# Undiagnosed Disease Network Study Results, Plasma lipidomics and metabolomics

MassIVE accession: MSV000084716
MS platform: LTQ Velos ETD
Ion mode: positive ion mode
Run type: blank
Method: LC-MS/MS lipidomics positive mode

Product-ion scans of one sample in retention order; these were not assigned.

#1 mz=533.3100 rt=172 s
over 40%: m/z 524.813 515.335 516.291
10 to 40%: m/z 473.326 498.236 475.283 403.262 497.362 514.566 488.939

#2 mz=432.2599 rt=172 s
over 40%: m/z 416.252 415.200
10 to 40%: m/z 373.277 398.327
up to 10%: m/z 375.086 397.285 335.058 303.233 123.152 127.098

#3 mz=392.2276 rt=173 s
over 40%: m/z 375.184 374.233
10 to 40%: m/z 357.169 157.135 113.091 99.070 97.068 149.061 115.055 111.090

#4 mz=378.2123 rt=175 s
over 40%: m/z 361.243 360.210 99.071 157.077 343.184 115.064
10 to 40%: m/z 141.073 248.184 113.096 123.124

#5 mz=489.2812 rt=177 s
over 40%: m/z 471.310 472.302 480.799
10 to 40%: m/z 454.332 470.507 429.268 431.282 359.221 391.018 401.234

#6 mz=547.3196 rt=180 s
over 40%: m/z 529.376 530.371 528.512
10 to 40%: m/z 512.341 487.304 417.314 449.228 357.181 489.385 511.661

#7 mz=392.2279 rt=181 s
over 40%: m/z 375.167 374.397 357.064
10 to 40%: m/z 157.034 113.040 99.118 149.105 97.022 280.174 329.224

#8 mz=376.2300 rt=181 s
over 40%: m/z 359.197 157.066 341.096 99.045
10 to 40%: m/z 299.146 97.058 169.171 113.125
up to 10%: m/z 141.121 115.097

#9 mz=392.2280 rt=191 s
over 40%: m/z 375.127 374.237
10 to 40%: m/z 357.182 99.057 113.012 157.076 149.084 97.033 111.086 115.026

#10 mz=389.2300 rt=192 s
over 40%: m/z 372.202 371.226
10 to 40%: m/z 354.260 353.192
up to 10%: m/z 329.250 331.322 169.148 347.317 301.274 272.198

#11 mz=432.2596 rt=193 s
over 40%: m/z 416.266 415.315
10 to 40%: m/z 373.267 398.325
up to 10%: m/z 397.413 375.157 321.075 387.415 322.977 123.114

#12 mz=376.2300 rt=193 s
over 40%: m/z 359.184 157.053 341.112 99.077
10 to 40%: m/z 358.392 113.064 97.071
up to 10%: m/z 169.115 299.165 115.104

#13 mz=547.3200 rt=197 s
over 40%: m/z 529.391 530.252 528.520 417.298
10 to 40%: m/z 512.248 487.304 449.091 489.369 459.292 511.298

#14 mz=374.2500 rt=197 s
over 40%: m/z 357.190
10 to 40%: m/z 339.154 297.090 146.111 356.410
up to 10%: m/z 169.135 299.111 157.141 113.125 153.042

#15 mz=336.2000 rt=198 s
over 40%: m/z 318.280 319.282
10 to 40%: m/z 290.318 301.180 113.135 123.132 131.172 99.073 95.128
up to 10%: m/z 159.161

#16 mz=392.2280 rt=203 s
over 40%: m/z 375.189 374.258 357.073
10 to 40%: m/z 113.089 157.064 149.003 123.145 373.316 101.092 111.150

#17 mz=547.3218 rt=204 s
over 40%: m/z 529.440 528.613 530.355 417.265 487.229
10 to 40%: m/z 512.255 489.282 449.132 511.299 459.195

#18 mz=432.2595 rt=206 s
over 40%: m/z 416.243 415.310
10 to 40%: m/z 373.183 398.340 321.019 345.158
up to 10%: m/z 387.383 375.112 389.323 275.250

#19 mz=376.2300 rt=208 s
over 40%: m/z 359.173 157.060 341.230
10 to 40%: m/z 99.074 358.319
up to 10%: m/z 123.122 113.091 299.104 115.106 169.093

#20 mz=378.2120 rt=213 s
over 40%: m/z 361.142 99.065 360.218 157.115 97.082 115.038 113.128
10 to 40%: m/z 359.378 141.047 101.118

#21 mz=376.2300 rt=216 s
over 40%: m/z 359.157 157.021 341.151
10 to 40%: m/z 98.993 97.106
up to 10%: m/z 141.049 115.110 113.044 299.033 111.038

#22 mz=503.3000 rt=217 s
over 40%: m/z 503.303
10 to 40%: m/z 264.267 133.086 181.083 123.042 123.080 97.064 99.043 197.079 275.268

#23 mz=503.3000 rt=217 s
over 40%: m/z 485.374 486.390
10 to 40%: m/z 468.413 443.330 264.333 313.171 373.262 459.387 371.317 445.275

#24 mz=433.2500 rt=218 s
over 40%: m/z 416.252 415.270
10 to 40%: m/z 373.158 398.231 414.381
up to 10%: m/z 345.206 387.326 397.323 303.177 389.127

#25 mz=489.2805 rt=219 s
over 40%: m/z 471.276 472.285 480.858
10 to 40%: m/z 359.232 401.314 454.314 429.276 412.257 431.300 443.332

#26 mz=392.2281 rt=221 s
over 40%: m/z 375.209
10 to 40%: m/z 357.087 374.297 113.053 157.120 99.010 97.111 149.077 123.065 111.058

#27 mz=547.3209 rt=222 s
over 40%: m/z 529.345 530.210 417.296 512.278
10 to 40%: m/z 487.266 528.541 511.317 489.262 471.296 361.236

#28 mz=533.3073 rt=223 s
over 40%: m/z 515.156 516.229 524.801
10 to 40%: m/z 473.214 498.369 403.188 445.274 475.283 497.365 345.187

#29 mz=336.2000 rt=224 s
over 40%: m/z 318.285 319.136
10 to 40%: m/z 115.031 290.250 301.224 97.085 285.218 141.162 110.944 269.309

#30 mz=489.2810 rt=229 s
over 40%: m/z 471.291 472.351 480.754
10 to 40%: m/z 454.291 431.245 443.132 429.201 477.729 445.287 413.296

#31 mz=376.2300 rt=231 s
over 40%: m/z 359.071 157.032 341.127
10 to 40%: m/z 99.033
up to 10%: m/z 97.091 111.119 141.080 169.094 113.035 115.125

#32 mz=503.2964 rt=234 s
over 40%: m/z 503.301 264.268 280.264
10 to 40%: m/z 123.041 181.084 197.080 137.059 169.088 133.087 255.114

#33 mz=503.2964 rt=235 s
over 40%: m/z 485.263 486.391
10 to 40%: m/z 443.209 373.193 467.385 468.402 280.341 445.418 459.461
up to 10%: m/z 415.304

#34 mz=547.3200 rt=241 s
over 40%: m/z 529.470 530.386 512.311 528.697 417.289 489.301
10 to 40%: m/z 487.268 459.401 511.500 281.348

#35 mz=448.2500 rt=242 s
over 40%: m/z 431.214
10 to 40%: m/z 413.158 318.152 169.071 430.284 99.012 115.036 157.071 123.046 97.047

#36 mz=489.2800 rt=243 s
over 40%: m/z 471.254 472.227 480.772
10 to 40%: m/z 429.143 454.207 453.240 401.238 431.291 359.283
up to 10%: m/z 443.344

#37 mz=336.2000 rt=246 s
over 40%: m/z 318.209 99.044 97.064 115.076 131.070 101.060 123.081
10 to 40%: m/z 124.083 138.092 279.210

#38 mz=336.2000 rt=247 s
over 40%: m/z 319.228 318.242
10 to 40%: m/z 301.129 300.255 276.199 115.052 123.155 294.339 97.094 99.076

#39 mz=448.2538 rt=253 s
over 40%: m/z 431.212 413.109
10 to 40%: m/z 318.203 169.042 430.204 157.055 99.088 123.146 204.120 109.046

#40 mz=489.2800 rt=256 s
over 40%: m/z 471.252 472.270 480.878
10 to 40%: m/z 454.327 477.821 431.341 359.266 453.351 412.206 429.446

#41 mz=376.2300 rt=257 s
over 40%: m/z 359.120 157.019 341.148
10 to 40%: m/z 99.040 358.014 97.042
up to 10%: m/z 113.034 299.166 169.198 115.115

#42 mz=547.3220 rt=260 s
over 40%: m/z 529.458 530.354
10 to 40%: m/z 528.466 417.287 459.254 512.290 487.473 489.292 511.424 449.269

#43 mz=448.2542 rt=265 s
over 40%: m/z 431.177
10 to 40%: m/z 413.204 318.168 169.085 430.335 123.069 157.063 371.256 115.024 109.135

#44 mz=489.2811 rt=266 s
over 40%: m/z 471.335 472.273 480.891
10 to 40%: m/z 454.278 401.408 429.098 359.294 431.145 470.356 390.914

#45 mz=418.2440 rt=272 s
over 40%: m/z 401.310 402.281
10 to 40%: m/z 384.213 373.290 359.300 275.077 383.272 361.140 375.259 342.222

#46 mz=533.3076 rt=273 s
over 40%: m/z 515.364 524.942 516.387 473.239 403.305 498.358
10 to 40%: m/z 475.328 514.678 457.468 489.291

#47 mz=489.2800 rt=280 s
over 40%: m/z 471.308 472.235 480.838
10 to 40%: m/z 454.315 359.194 401.254 429.388 431.297 443.387 453.300

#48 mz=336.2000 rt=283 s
over 40%: m/z 318.202 319.231
10 to 40%: m/z 115.135 248.131 276.253 300.186 123.083 301.214 278.258 101.111

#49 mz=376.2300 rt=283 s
over 40%: m/z 359.169 157.028
10 to 40%: m/z 341.240 98.986 358.418
up to 10%: m/z 113.023 141.087 299.201 123.030 111.045

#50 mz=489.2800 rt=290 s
over 40%: m/z 471.183 472.298 480.768
10 to 40%: m/z 429.179 412.220 359.060 431.260 123.095 454.279 401.203

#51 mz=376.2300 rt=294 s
over 40%: m/z 359.223 157.036 341.221
10 to 40%: m/z 99.126 97.081 113.109 123.105
up to 10%: m/z 115.142 169.110 111.149

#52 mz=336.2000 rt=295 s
over 40%: m/z 318.209 97.064 123.080 138.092 222.147 101.060 115.075 99.044
10 to 40%: m/z 318.143 131.070

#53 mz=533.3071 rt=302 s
over 40%: m/z 515.276 516.356 524.801
10 to 40%: m/z 473.236 475.288 498.262 403.227 533.306 497.348 489.289

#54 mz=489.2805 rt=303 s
over 40%: m/z 471.382 472.363 480.749
10 to 40%: m/z 470.740 401.304 453.359 429.279 359.292 454.345 431.358

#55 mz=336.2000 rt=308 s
over 40%: m/z 318.205 319.212
10 to 40%: m/z 301.248 115.134 97.127 300.259 276.244 131.087
up to 10%: m/z 111.097 264.178

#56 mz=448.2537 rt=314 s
over 40%: m/z 431.279 430.525 318.162
10 to 40%: m/z 413.333 169.081 113.139 123.113 371.256 99.054 115.077

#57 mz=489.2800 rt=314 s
over 40%: m/z 471.320 472.249 480.798
10 to 40%: m/z 429.122 454.314 453.247 431.219 470.349 359.410
up to 10%: m/z 401.245

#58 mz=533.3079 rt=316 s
over 40%: m/z 515.385 516.387 524.953
10 to 40%: m/z 473.253 403.320 498.227 475.388 497.462 514.699 456.344

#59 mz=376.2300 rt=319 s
over 40%: m/z 359.199 157.069 341.155
10 to 40%: m/z 99.051 97.070 299.162 169.095
up to 10%: m/z 113.143 123.121 357.289

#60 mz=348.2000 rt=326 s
over 40%: m/z 331.143 313.034 330.245
10 to 40%: m/z 169.083 97.111
up to 10%: m/z 125.131 285.099 127.126 99.136 304.107

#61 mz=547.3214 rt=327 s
over 40%: m/z 529.408 530.425
10 to 40%: m/z 528.573 417.208 512.374 538.793 489.258 487.431
up to 10%: m/z 503.340 511.475

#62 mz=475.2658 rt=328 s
over 40%: m/z 459.280
10 to 40%: m/z 441.271 458.440
up to 10%: m/z 399.194 457.391 113.102 420.381 157.155 123.135 346.243

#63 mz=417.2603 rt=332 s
over 40%: m/z 401.219
10 to 40%: m/z 383.120 400.148 341.172 99.075
up to 10%: m/z 157.065 358.164 123.049 111.133 169.143

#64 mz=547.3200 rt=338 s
over 40%: m/z 529.448 530.370 528.747
10 to 40%: m/z 487.353 417.241 512.303 511.318 459.419
up to 10%: m/z 489.436 485.390

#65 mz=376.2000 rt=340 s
over 40%: m/z 359.189 157.064 99.041 341.269
10 to 40%: m/z 299.258 113.112 123.130 97.046
up to 10%: m/z 169.145 357.255

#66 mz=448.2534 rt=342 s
over 40%: m/z 431.237 413.151
10 to 40%: m/z 430.464 318.217 169.105 115.063 141.181 371.288 123.124 429.491

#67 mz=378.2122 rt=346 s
over 40%: m/z 361.233 99.094 360.280 157.135 115.157 97.063
10 to 40%: m/z 113.041 318.090 101.122 248.182

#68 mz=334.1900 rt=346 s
over 40%: m/z 317.162 316.142
10 to 40%: m/z 115.045 169.147 97.134 171.189 157.007 111.055 299.319 149.131

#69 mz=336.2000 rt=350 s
over 40%: m/z 318.214 319.194
10 to 40%: m/z 276.222 301.113 101.100 123.040 290.179 115.061 113.113
up to 10%: m/z 277.334

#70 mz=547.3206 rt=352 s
over 40%: m/z 529.469 530.392
10 to 40%: m/z 528.660 417.251 487.116 512.249 511.294
up to 10%: m/z 489.322 503.378 357.147

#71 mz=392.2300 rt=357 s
over 40%: m/z 375.205 374.310
10 to 40%: m/z 357.170 149.074 99.133 373.303 113.020 157.096 280.246 97.075

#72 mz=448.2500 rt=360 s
over 40%: m/z 431.272 318.210
10 to 40%: m/z 430.380 413.220 169.066 371.186 97.098 429.342 141.015 123.139

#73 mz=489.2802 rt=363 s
over 40%: m/z 471.340 472.257 480.836
10 to 40%: m/z 470.459 453.272 429.176 454.224 431.307 443.398 123.082

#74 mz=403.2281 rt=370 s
over 40%: m/z 329.097
10 to 40%: m/z 385.251 283.308 361.174 273.039
up to 10%: m/z 386.250 384.300 269.137 368.287 284.324

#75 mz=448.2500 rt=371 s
over 40%: m/z 431.264 413.047
10 to 40%: m/z 430.376 169.043 318.201 371.107 141.120 403.148 429.458 99.084

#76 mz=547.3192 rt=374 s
over 40%: m/z 529.454 530.369
10 to 40%: m/z 528.828 487.171 512.384 417.240 459.353
up to 10%: m/z 489.327 503.377 501.337

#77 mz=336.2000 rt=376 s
over 40%: m/z 318.194 319.218
10 to 40%: m/z 276.166 300.281 285.036 301.056 97.108 290.211 99.022 123.133

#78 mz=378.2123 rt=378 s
over 40%: m/z 360.263 361.200 99.124 248.253
10 to 40%: m/z 113.152 359.382 101.112 115.117 141.141 97.136

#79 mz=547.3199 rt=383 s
over 40%: m/z 529.423 530.354
10 to 40%: m/z 528.784 487.205 512.381 417.294 511.312 489.338
up to 10%: m/z 459.431 447.244

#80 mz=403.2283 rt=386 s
over 40%: m/z 329.139
10 to 40%: m/z 385.276 283.278 361.194 386.323
up to 10%: m/z 273.094 343.101 384.286 269.062

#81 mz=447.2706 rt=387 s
over 40%: m/z 431.230 430.399
10 to 40%: m/z 413.190 318.207 169.080 141.074 403.290 429.414 97.040 113.078

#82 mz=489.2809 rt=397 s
over 40%: m/z 123.081 123.042 401.338 113.060 121.101 97.064 335.116 471.347 123.116 133.087

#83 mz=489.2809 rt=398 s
over 40%: m/z 471.356 472.309 480.837
10 to 40%: m/z 429.266 470.439 401.376 454.333 453.528 431.316 445.378

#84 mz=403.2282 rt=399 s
over 40%: m/z 329.204
10 to 40%: m/z 385.320 283.330 361.282 386.260
up to 10%: m/z 273.035 284.301 269.096 384.442 345.261

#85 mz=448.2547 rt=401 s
over 40%: m/z 431.258 430.506
10 to 40%: m/z 413.201 318.215 403.273 429.415 169.110 99.081 141.162 439.873

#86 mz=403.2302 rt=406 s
over 40%: m/z 329.135
10 to 40%: m/z 283.313 385.299
up to 10%: m/z 361.221 386.263 273.099 269.166 384.361 284.289

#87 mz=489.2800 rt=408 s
over 40%: m/z 133.086 123.081 317.104 335.118 471.349 471.386 109.101 401.343 123.042 99.044

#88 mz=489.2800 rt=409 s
over 40%: m/z 471.209 472.229 480.862
10 to 40%: m/z 453.307 431.294 454.228 401.336 429.174 445.303 443.355

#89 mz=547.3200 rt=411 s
over 40%: m/z 529.445 530.412
10 to 40%: m/z 528.691 487.219 417.339
up to 10%: m/z 512.328 459.425 489.311 511.322 485.492

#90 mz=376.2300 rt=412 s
over 40%: m/z 359.163 157.068 99.051 341.222
10 to 40%: m/z 358.254 97.062
up to 10%: m/z 299.170 123.134 115.012 113.072

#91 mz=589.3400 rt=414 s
over 40%: m/z 571.436 572.346
10 to 40%: m/z 570.552 459.370 529.391 501.414 531.484 554.431 399.346
up to 10%: m/z 545.587

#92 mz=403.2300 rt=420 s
over 40%: m/z 329.134
10 to 40%: m/z 283.251 385.331 386.240 361.258
up to 10%: m/z 273.048 284.313 343.214 327.946 384.243

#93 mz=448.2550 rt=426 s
over 40%: m/z 431.241 430.333
10 to 40%: m/z 413.229 141.111 429.437 403.310 318.268 169.147 99.052 157.130

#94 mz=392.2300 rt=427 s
over 40%: m/z 375.194 374.317 149.024 357.202 280.236
10 to 40%: m/z 373.316 157.071 99.046 150.054 279.118

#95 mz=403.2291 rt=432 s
over 40%: m/z 283.263
10 to 40%: m/z 284.266
up to 10%: m/z 185.081 129.018 384.229 139.002 109.101 157.013

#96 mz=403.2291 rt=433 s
over 40%: m/z 329.177 283.284
10 to 40%: m/z 385.284 361.228 386.206
up to 10%: m/z 284.239 273.101 384.456 327.665 343.279

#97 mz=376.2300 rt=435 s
over 40%: m/z 359.161 157.051 341.190
10 to 40%: m/z 99.008 358.406 97.118 357.372 258.242
up to 10%: m/z 256.253 115.060

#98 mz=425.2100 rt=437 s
over 40%: m/z 407.280 365.153 408.310
10 to 40%: m/z 295.221 337.112 389.382 379.241 123.061 311.271 406.250

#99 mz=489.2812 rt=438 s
over 40%: m/z 471.326 472.343 480.754
10 to 40%: m/z 429.287 431.286 453.298 454.239 443.292 401.331 359.278

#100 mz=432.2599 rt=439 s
over 40%: m/z 415.340 416.241
10 to 40%: m/z 397.327 320.928 375.320 373.366 424.802
up to 10%: m/z 387.459 398.223 389.302

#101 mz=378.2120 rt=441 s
over 40%: m/z 360.331 361.196 99.005 157.047 115.112 97.061 113.051 343.195
10 to 40%: m/z 141.040 111.072

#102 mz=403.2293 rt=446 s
over 40%: m/z 283.267 329.168
10 to 40%: m/z 385.268 284.244 361.250 386.215
up to 10%: m/z 272.990 343.124 384.288 269.004

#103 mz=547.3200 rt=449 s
over 40%: m/z 529.426 530.373
10 to 40%: m/z 528.610 417.193 487.062 489.272 512.297 459.287
up to 10%: m/z 511.245 538.689

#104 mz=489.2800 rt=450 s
over 40%: m/z 123.080 133.086 123.042 471.342 109.065 335.116 269.137 99.044 401.337 121.156

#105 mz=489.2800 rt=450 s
over 40%: m/z 471.339 480.870
10 to 40%: m/z 472.310 429.273 431.172 453.275 401.305 443.316 470.424 454.257

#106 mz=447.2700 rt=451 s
over 40%: m/z 431.202
10 to 40%: m/z 430.353 413.179 141.038 403.294 290.107 318.231 99.054 169.082 429.346

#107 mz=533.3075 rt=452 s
over 40%: m/z 515.403 524.767 516.296
10 to 40%: m/z 473.199 514.389 498.210 403.164 475.360 445.281 487.375

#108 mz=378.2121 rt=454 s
over 40%: m/z 361.247 360.272 97.112 115.143 157.161 343.159 99.088
10 to 40%: m/z 111.113 141.129 195.180

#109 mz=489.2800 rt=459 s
over 40%: m/z 133.086 335.115 123.081 317.104 255.121 123.042 99.044 109.102 113.059
10 to 40%: m/z 169.084

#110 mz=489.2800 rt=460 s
over 40%: m/z 471.385 480.882 472.263
10 to 40%: m/z 454.340 401.253 470.564 453.326 429.356 431.290 377.199

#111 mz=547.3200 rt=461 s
over 40%: m/z 529.447 530.365
10 to 40%: m/z 528.755 487.174 417.242 459.266 512.333 489.277
up to 10%: m/z 503.313 511.344

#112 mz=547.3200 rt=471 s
over 40%: m/z 529.477 530.427
10 to 40%: m/z 528.517 512.372 417.370 487.468 511.402 489.396 503.419
up to 10%: m/z 459.331

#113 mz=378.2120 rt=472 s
over 40%: m/z 360.259 361.165 157.106 99.128 195.193
10 to 40%: m/z 101.070 111.125 141.131 115.053 318.066

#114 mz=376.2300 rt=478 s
over 40%: m/z 359.167 157.112 341.159 99.035
10 to 40%: m/z 358.347 97.090 169.083 299.189
up to 10%: m/z 123.126 113.004

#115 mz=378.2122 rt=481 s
over 40%: m/z 361.247 360.259 99.079 157.046
10 to 40%: m/z 97.127 248.159 115.028 359.250 195.114 113.028

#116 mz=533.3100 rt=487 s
over 40%: m/z 515.425 524.929 473.234 516.482
10 to 40%: m/z 475.381 445.408 514.519 403.312 498.406 497.483

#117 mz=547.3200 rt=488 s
over 40%: m/z 529.453 530.452
10 to 40%: m/z 528.614 487.137 417.300 512.509 489.364 503.246 511.463 459.395

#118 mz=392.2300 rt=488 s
over 40%: m/z 375.213 374.348
10 to 40%: m/z 149.131 357.232 280.184 113.149 279.237 167.111 99.097 157.046
